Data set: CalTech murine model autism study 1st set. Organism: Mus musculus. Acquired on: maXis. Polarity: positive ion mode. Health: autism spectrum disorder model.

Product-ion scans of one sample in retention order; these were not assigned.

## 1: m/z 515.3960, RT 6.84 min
85.1029 21
112.0271 61
149.0111 26
223.0467 83
231.1430 99
240.1513 28
295.1990 32
313.2051 72
314.2041 22
331.2177 130
332.2200 35
350.2083 32
350.2567 999
350.6976 18
350.7576 388
351.2560 94
351.7599 17
352.2484 16
359.2618 22
387.2399 84
405.2526 36
515.3973 298

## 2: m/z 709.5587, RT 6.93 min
184.0735 288
185.0781 26
339.2241 19
349.2790 11
350.2666 14
351.2282 13
353.2659 993
354.2685 206
355.2763 30
363.2605 15
363.7658 11
376.2758 26
379.2817 999
380.2848 209
381.2904 23
541.4073 10
706.5364 47
707.5396 31

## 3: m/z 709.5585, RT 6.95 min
86.0921 11
124.9981 14
184.0728 239
339.2262 14
353.2641 999
354.2678 228
355.2639 24
363.2733 20
369.2834 13
376.7785 14
379.2812 962
380.2371 14
380.2849 162
381.2891 30
528.4017 13
528.8992 10
541.4210 10
706.5480 65
707.5430 30

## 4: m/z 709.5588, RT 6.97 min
184.0722 222
185.0770 25
350.2663 18
351.2216 14
353.2650 999
354.2681 203
355.2680 23
363.2599 23
363.7617 10
376.2792 24
376.7744 10
379.2813 891
380.2821 203
381.2898 18
541.4058 11
706.5435 54
707.5355 52

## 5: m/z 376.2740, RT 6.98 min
83.0880 25
112.0287 188
121.0336 26
121.1000 24
131.0024 39
137.1331 20
149.0124 29
167.0206 24
223.0486 55
244.1523 40
247.2391 34
259.1243 20
265.2540 110
266.2609 18
283.2642 39
321.2073 57
339.2203 162
339.2892 73
340.2272 28
342.2366 20
357.2336 58
376.2732 999

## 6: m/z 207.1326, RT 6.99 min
84.9585 104
111.1159 120
112.9910 136
119.0841 68
121.0979 128
130.9944 180
135.1129 80
146.9670 64
148.0844 104
148.9887 216
149.0125 220
149.0551 216
150.0156 128
151.0181 120
163.9776 104
171.0099 96
207.1323 999

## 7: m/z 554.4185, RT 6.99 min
112.0288 107
121.0325 23
130.9997 25
184.0708 34
207.1292 28
223.0509 55
244.1512 425
321.2130 50
339.2187 116
339.2887 19
340.2225 34
357.2278 39
369.3391 34
376.2733 999
376.7743 486
376.9224 19
377.2777 76
377.4229 17
377.7788 33
387.2638 20
552.4104 19
554.4196 180

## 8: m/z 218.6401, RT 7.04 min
83.0874 175
109.0958 102
111.1168 73
123.1190 89
131.0038 200
149.0075 305
149.1300 83
150.0126 73
158.0797 108
167.0296 73
168.0278 99
169.0271 200
171.0241 108
174.0595 80
176.0616 76
188.9924 70
195.9554 64
207.1320 999
216.1017 115
216.1365 130
217.1012 146
217.1399 67

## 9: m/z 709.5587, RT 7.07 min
184.0721 82
353.2655 653
354.2687 140
355.2704 17
363.2678 13
379.2813 999
380.2849 245
381.2857 23
528.4048 10
541.4156 15
541.9122 14
706.5423 38
707.5366 17

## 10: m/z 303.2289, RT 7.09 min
84.0808 57
155.1050 55
173.0896 44
177.1660 46
185.1142 22
187.1496 80
217.1182 35
257.1172 40
259.2423 60
261.1463 33
301.1359 49
303.2278 999

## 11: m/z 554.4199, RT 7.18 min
109.0992 24
111.1146 18
112.0283 28
121.1013 16
131.0000 43
244.1510 112
245.1507 14
321.2099 49
339.2205 196
339.2893 24
340.2228 23
341.2283 18
357.2305 66
376.2022 17
376.2738 999
376.7752 400
377.2771 81
377.7740 31
396.7840 28
413.2566 42
552.3950 16
554.4171 289

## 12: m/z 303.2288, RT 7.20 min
120.9120 63
136.0402 63
149.1302 95
169.9907 86
178.1158 129
207.1275 83
233.1642 72
269.2198 72
287.1549 72
301.0919 40
301.2098 80
303.2257 999
